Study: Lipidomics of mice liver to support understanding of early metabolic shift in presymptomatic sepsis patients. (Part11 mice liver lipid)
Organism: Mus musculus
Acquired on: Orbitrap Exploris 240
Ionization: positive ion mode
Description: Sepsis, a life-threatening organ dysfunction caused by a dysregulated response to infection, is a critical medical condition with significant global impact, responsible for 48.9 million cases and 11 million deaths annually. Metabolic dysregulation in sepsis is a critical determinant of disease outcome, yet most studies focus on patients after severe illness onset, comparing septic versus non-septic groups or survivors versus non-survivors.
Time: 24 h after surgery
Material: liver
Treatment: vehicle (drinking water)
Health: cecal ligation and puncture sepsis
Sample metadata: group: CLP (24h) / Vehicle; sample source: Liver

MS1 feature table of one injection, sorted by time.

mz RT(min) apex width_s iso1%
815.561 9.43 7.2e5 5 54
203.081 9.43 6.1e5 8 -
833.673 9.43 4.2e5 10 74
896.499 9.43 3.5e5 14 -
816.063 9.43 3.3e5 9 118
464.748 9.43 3.2e5 13 -
914.528 9.43 2.8e5 6 -
958.594 9.43 2.7e5 8 -
876.556 9.43 2.6e5 9 -
1200.840 9.43 2.6e5 6 -
861.524 9.43 2.3e5 7 -
806.067 9.43 2.1e5 5 -
813.551 9.44 1.0e6 7 -
687.497 9.44 8.0e5 14 50
1159.349 9.44 6.9e5 5 111
703.469 9.44 6.4e5 14 -
829.557 9.44 4.7e5 6 45
902.514 9.44 4.4e5 8 -
919.555 9.44 4.4e5 10 -
1194.344 9.44 4.1e5 8 -
791.549 9.44 2.2e5 6 -
1185.350 9.45 9.6e5 7 147
203.086 9.45 9.0e5 8 -
840.526 9.45 7.4e5 10 -
1163.358 9.45 5.8e5 6 -
847.544 9.45 5.6e5 7 90
842.527 9.45 4.2e5 10 59
1209.853 9.45 4.1e5 7 -
809.039 9.45 3.3e5 9 -
1227.839 9.45 3.3e5 6 -
804.622 9.45 3.1e5 12 -
438.379 9.45 2.4e5 18 -
711.576 9.45 2.3e5 5 -
350.254 9.45 2.1e5 28 -
917.551 9.46 8.7e5 9 -
847.310 9.46 6.3e5 10 -
880.533 9.46 6.0e5 10 -
849.311 9.46 4.0e5 7 -
868.546 9.46 3.7e5 8 -
1201.833 9.46 3.1e5 5 88
805.560 9.46 2.3e5 7 -
814.052 9.47 7.4e5 8 -
820.585 9.47 5.7e5 7 -
818.640 9.47 5.5e5 12 72
1151.362 9.47 5.4e5 8 115
773.078 9.47 4.8e5 8 -
784.073 9.47 4.7e5 10 -
834.511 9.47 4.4e5 11 -
227.451 9.47 2.6e5 10 -
1105.168 9.47 2.0e5 10 -
760.467 9.48 1.2e6 8 -
912.527 9.48 9.2e5 13 58
928.251 9.48 5.3e5 11 -
891.209 9.48 2.9e5 4 -
819.229 9.48 2.7e5 3 -
274.274 9.48 2.7e5 13 -
258.098 9.48 2.2e5 10 -
828.555 9.49 4.4e5 9 -
974.497 9.49 3.6e5 10 -
1193.343 9.49 3.4e5 8 152
866.527 9.49 3.3e5 12 -
839.530 9.49 3.2e5 5 -
860.327 9.49 2.6e5 4 -
556.443 9.49 2.5e5 4 -
1210.354 9.49 2.3e5 5 -
983.313 9.49 1.9e5 7 -
344.228 9.49 1.8e5 7 -
926.253 9.50 6.6e5 10 -
875.343 9.50 2.7e5 7 54
874.344 9.50 2.5e5 8 -
222.113 9.50 2.2e5 30 -
736.539 9.50 1.9e5 9 -
929.247 9.52 2.9e5 10 -
982.312 9.52 2.5e5 5 -
245.100 9.52 2.0e5 9 -
704.516 9.52 1.3e5 6 -
846.310 9.53 8.6e5 9 -
848.311 9.53 7.1e5 10 -
955.282 9.53 4.6e5 7 -
898.181 9.53 4.3e5 10 49
922.215 9.53 4.1e5 7 87
954.281 9.53 3.7e5 9 -
496.421 9.53 1.8e5 7 -
602.447 9.53 1.3e5 5 -
927.248 9.55 5.6e5 10 -
690.263 9.55 3.0e5 8 -
228.105 9.55 2.4e5 9 -
350.893 9.55 1.8e5 8 -
282.905 9.56 2.8e5 10 -
394.317 9.56 1.3e5 6 -
288.922 9.57 2.5e5 10 -
984.310 9.57 1.9e5 7 -
232.928 9.57 1.8e5 5 -
925.215 9.58 1.8e5 5 -
1045.204 9.58 1.7e5 5 -
212.144 9.58 1.3e5 4 -
938.230 9.58 1.3e5 3 -
596.573 9.59 4.2e5 5 -
1320.078 9.60 3.3e5 7 -
582.556 9.60 2.7e5 5 -
805.066 9.60 1.7e5 5 -
354.285 9.60 1.6e5 5 -
338.342 9.60 1.5e5 5 -
597.595 9.62 6.0e5 5 47
804.567 9.62 3.7e5 5 -
1076.031 9.62 2.2e5 5 -
236.168 9.62 1.7e5 11 -
807.572 9.63 4.7e5 14 -
862.633 9.63 3.7e5 8 -
616.464 9.63 1.8e5 9 -
868.653 9.64 4.8e5 13 -
898.491 9.64 4.1e5 5 -
768.554 9.65 1.2e6 10 58
863.566 9.65 3.8e5 7 -
968.564 9.65 3.4e5 4 -
895.558 9.67 9.0e5 12 -
806.571 9.67 6.2e5 13 -
832.046 9.67 2.9e5 3 -
900.571 9.68 1.4e6 12 58
810.443 9.68 8.7e5 9 -
1225.845 9.68 6.0e5 8 -
876.504 9.68 5.3e5 11 -
892.542 9.68 5.1e5 12 -
794.601 9.68 4.1e5 5 -
797.084 9.68 4.1e5 6 -
732.549 9.68 3.9e5 12 -
1229.357 9.68 3.7e5 9 -
484.385 9.68 3.2e5 4 -
831.505 9.69 5.5e5 13 -
202.904 9.69 4.2e5 11 -
825.558 9.69 3.9e5 11 -
820.549 9.70 1.2e6 3 106
865.641 9.70 1.2e6 8 45
202.653 9.70 1.1e6 9 -
424.777 9.70 1.1e6 12 43
1228.849 9.70 8.9e5 8 -
1261.378 9.70 7.9e5 11 -
994.559 9.70 7.7e5 14 55
1227.386 9.70 6.9e5 10 -
811.760 9.70 5.9e5 8 -
202.647 9.70 5.4e5 9 -
833.638 9.70 5.1e5 7 -
884.690 9.70 4.6e5 11 -
969.564 9.70 4.2e5 11 -
482.405 9.70 3.6e5 14 -
918.559 9.70 3.6e5 13 -
829.576 9.71 1.2e6 9 113
864.071 9.71 7.0e5 8 -
924.268 9.71 4.5e5 12 -
1226.884 9.72 9.5e5 8 -
830.502 9.72 9.4e5 11 -
1237.880 9.72 5.6e5 6 -
1234.372 9.72 5.6e5 7 89
1261.878 9.72 5.3e5 11 -
770.605 9.72 5.2e5 9 -
227.449 9.72 4.9e5 9 -
203.086 9.73 1.3e6 11 -
917.556 9.73 6.5e5 13 -
1260.370 9.73 6.1e5 7 162
1236.840 9.73 5.8e5 4 -
967.566 9.74 5.6e5 13 -
796.572 9.74 5.1e5 10 -
1277.343 9.74 4.6e5 7 -
1225.348 9.74 4.5e5 9 -
824.555 9.75 7.9e5 13 -
890.539 9.75 6.5e5 10 -
962.539 9.75 6.2e5 14 -
883.688 9.75 5.9e5 11 -
925.273 9.75 5.2e5 7 -
898.490 9.75 4.1e5 8 -
854.636 9.75 3.2e5 4 -
865.577 9.75 2.3e5 4 -
833.534 9.76 3.2e5 3 -
350.254 9.76 2.6e5 5 -
966.560 9.78 9.4e5 14 -
952.248 9.79 4.7e5 7 -
484.384 9.79 1.8e5 17 -
424.364 9.79 1.6e5 15 -
858.599 9.80 1.4e6 7 56
875.573 9.80 2.9e5 5 74
222.113 9.80 2.0e5 15 -
916.117 9.81 3.0e5 7 -
937.234 9.82 6.1e5 7 76
371.101 9.82 1.9e5 13 -
916.550 9.82 1.9e5 3 -
922.217 9.83 1.4e6 8 80
950.247 9.83 6.7e5 9 78
936.231 9.83 5.4e5 9 -
899.184 9.83 5.1e5 9 40
874.571 9.83 4.8e5 6 -
371.240 9.83 4.7e5 11 -
838.219 9.83 3.6e5 7 -
953.246 9.83 3.2e5 7 42
917.117 9.83 2.9e5 7 55
236.168 9.83 1.7e5 13 -
900.141 9.83 1.4e5 5 -
915.117 9.84 3.5e5 7 -
587.464 9.84 2.1e5 8 -
228.105 9.84 1.8e5 15 -
258.098 9.84 1.6e5 13 -
396.332 9.85 1.3e5 11 -
878.161 9.85 1.3e5 3 -
603.439 9.86 2.2e5 6 -
815.215 9.86 1.3e5 9 -
214.918 9.87 2.8e5 15 -
1044.202 9.89 2.7e5 10 84
582.509 9.90 1.6e5 9 37
220.935 9.90 1.2e5 9 -
418.880 9.90 1.2e5 9 -
288.922 9.92 2.9e5 13 -
350.893 9.92 2.5e5 11 -
452.395 9.94 1.2e5 13 -
282.905 9.97 3.0e5 14 -
709.513 9.99 5.0e5 10 28
760.234 10.00 2.3e5 3 -
820.583 10.00 2.2e5 3 -
722.529 10.01 5.8e5 9 58
738.550 10.01 3.7e5 9 -
685.435 10.01 1.9e5 6 -
274.274 10.02 2.3e5 16 -
1006.527 10.03 4.0e5 4 -
845.654 10.04 6.7e5 4 -
751.549 10.04 5.0e5 4 -
872.559 10.05 6.2e5 14 -
944.565 10.05 5.1e5 14 -
748.587 10.05 4.6e5 10 -
848.615 10.06 1.2e6 13 54
810.086 10.06 1.0e6 6 -
893.558 10.06 7.8e5 14 68
1266.355 10.06 6.8e5 5 -
827.562 10.06 6.8e5 12 -
477.756 10.06 4.8e5 12 -
438.378 10.06 3.2e5 9 -
873.559 10.07 9.6e5 10 72
1248.369 10.07 8.7e5 8 81
1232.364 10.07 8.7e5 9 -
1239.869 10.07 8.2e5 8 120
907.555 10.07 6.0e5 5 -
784.586 10.07 5.3e5 11 -
795.605 10.07 5.0e5 8 -
1233.364 10.08 1.3e6 8 -
1199.874 10.08 1.1e6 5 47
1233.869 10.08 7.1e5 10 -
939.541 10.08 6.9e5 12 -
971.560 10.08 6.0e5 14 -
227.448 10.08 4.1e5 10 -
1258.856 10.10 6.0e5 5 109
1069.108 10.10 4.8e5 6 -
818.607 10.11 1.4e6 7 58
986.234 10.11 1.1e6 10 66
855.572 10.11 1.1e6 6 -
866.542 10.11 1.0e6 15 -
794.606 10.11 9.2e5 8 -
1240.862 10.11 8.8e5 9 102
1266.859 10.11 7.1e5 7 146
835.057 10.11 5.7e5 7 -
928.530 10.11 5.1e5 8 -
945.571 10.11 4.7e5 9 -
830.641 10.11 4.2e5 5 -
1191.887 10.12 1.4e6 7 -
1232.868 10.12 1.3e6 9 -
938.539 10.12 1.2e6 15 -
1200.378 10.12 7.9e5 8 -
1263.352 10.12 6.0e5 10 97
1239.365 10.12 6.0e5 9 -
942.560 10.13 1.4e6 14 48
859.691 10.13 8.8e5 10 66
854.576 10.13 6.3e5 10 -
841.579 10.13 5.3e5 10 107
1214.884 10.13 4.9e5 7 85
848.054 10.13 4.2e5 4 121
1234.377 10.13 4.0e5 7 -
786.424 10.14 7.2e5 13 -
907.555 10.14 7.2e5 5 -
868.546 10.14 6.9e5 12 -
984.233 10.15 1.4e6 9 76
970.556 10.15 1.2e6 14 -
860.523 10.15 4.8e5 7 -
850.571 10.15 4.5e5 7 -
484.384 10.15 3.5e5 6 -
874.068 10.16 7.6e5 8 -
892.545 10.16 6.4e5 12 -
1020.538 10.17 5.1e5 4 -
867.542 10.17 4.0e5 7 -
821.584 10.17 3.7e5 5 112
202.083 10.18 1.7e5 6 -
906.548 10.19 8.3e5 13 -
1013.265 10.19 4.2e5 5 -
1012.266 10.19 3.8e5 6 -
844.653 10.20 5.8e5 16 -
658.540 10.22 1.3e6 13 -
721.547 10.22 2.0e5 3 -
1068.501 10.22 1.9e5 4 -
245.100 10.22 1.7e5 13 -
1001.512 10.22 1.6e5 3 -
704.518 10.23 2.0e5 7 -
686.572 10.24 6.4e5 9 54
1074.236 10.24 2.5e5 7 -
908.552 10.24 1.6e5 4 -
659.545 10.25 6.0e5 13 -
1072.233 10.25 2.2e5 7 -
239.149 10.25 1.3e5 11 -
663.496 10.26 1.0e6 12 -
350.254 10.26 1.7e5 13 -
1045.205 10.27 1.1e6 11 96
1044.203 10.27 1.0e6 11 -
679.471 10.27 9.0e5 13 -
700.588 10.27 2.7e5 9 46
438.379 10.27 2.4e5 18 -
361.366 10.27 1.8e5 11 -
214.918 10.28 2.8e5 14 -
282.905 10.28 2.4e5 12 -
1073.234 10.28 2.0e5 7 -
660.550 10.28 2.0e5 11 -
232.928 10.29 1.5e5 12 -
1100.266 10.30 3.0e5 9 81
288.922 10.30 2.5e5 10 -
664.499 10.34 5.1e5 12 -
653.453 10.35 2.7e5 7 -
856.148 10.35 1.9e5 7 -
637.481 10.37 4.0e5 6 38
802.284 10.37 3.6e5 7 79
632.525 10.37 2.3e5 10 -
1104.168 10.37 2.3e5 4 -
814.524 10.37 2.0e5 4 -
943.482 10.37 2.0e5 5 -
880.263 10.37 1.9e5 4 -
858.515 10.37 1.7e5 3 -
893.284 10.37 1.4e5 3 -
870.599 10.38 5.5e5 7 -
890.281 10.38 3.5e5 10 -
904.469 10.38 2.3e5 5 -
1004.446 10.38 2.1e5 5 -
297.082 10.38 1.5e5 9 -
654.457 10.38 1.3e5 7 -
214.089 10.38 1.2e5 9 -
508.582 10.39 3.2e5 8 -
855.149 10.39 3.0e5 10 -
630.458 10.39 2.5e5 6 -
857.146 10.39 2.3e5 5 -
643.484 10.39 1.4e5 6 -
874.487 10.40 1.2e6 16 -
371.240 10.40 8.3e5 19 22
786.524 10.40 2.8e5 6 -
804.285 10.40 2.4e5 7 -
838.522 10.40 2.3e5 4 -
926.255 10.40 2.2e5 7 -
813.521 10.41 7.2e5 17 -
236.168 10.41 3.6e5 17 -
891.283 10.41 3.0e5 10 -
440.358 10.41 1.9e5 13 -
926.446 10.41 1.6e5 7 -
876.266 10.42 6.2e5 11 -
877.268 10.42 5.7e5 10 80
745.622 10.42 4.7e5 8 -
228.105 10.42 2.6e5 15 -
787.529 10.43 1.3e6 11 98
842.646 10.43 1.1e6 10 42
718.575 10.43 9.0e5 9 51
783.571 10.43 3.5e5 12 -
836.530 10.43 3.4e5 14 -
835.273 10.43 2.6e5 4 -
608.526 10.45 1.2e6 8 -
772.564 10.45 1.1e6 8 -
769.483 10.45 7.4e5 8 -
1171.300 10.45 6.5e5 9 161
299.062 10.45 4.1e5 9 -
828.492 10.45 3.8e5 15 -
1193.783 10.45 3.4e5 8 110
842.477 10.45 3.3e5 16 82
268.978 10.45 2.8e5 8 -
890.464 10.45 2.1e5 6 -
852.507 10.46 1.4e6 14 61
812.518 10.46 1.3e6 17 -
629.455 10.46 5.7e5 13 -
1182.293 10.46 5.4e5 9 163
614.484 10.46 4.9e5 15 -
820.193 10.46 4.6e5 8 -
860.238 10.46 3.4e5 8 -
636.556 10.46 2.5e5 8 -
879.267 10.46 2.4e5 10 -
285.010 10.46 2.1e5 10 -
1059.349 10.47 7.9e5 12 43
627.533 10.47 7.5e5 10 59
782.567 10.47 7.4e5 9 -
999.425 10.47 5.6e5 11 -
752.564 10.47 3.7e5 13 -
942.477 10.47 3.6e5 18 -
827.629 10.47 3.5e5 10 -
840.215 10.47 3.5e5 11 -
1190.279 10.47 2.8e5 6 -
371.101 10.47 2.7e5 22 -
837.531 10.47 2.4e5 10 -
867.471 10.47 2.4e5 8 81
558.422 10.47 2.0e5 17 -
387.215 10.47 1.8e5 17 -
707.497 10.48 1.2e6 10 -
999.182 10.48 3.8e5 8 -
880.505 10.48 2.5e5 17 -
249.826 10.48 2.1e5 6 -
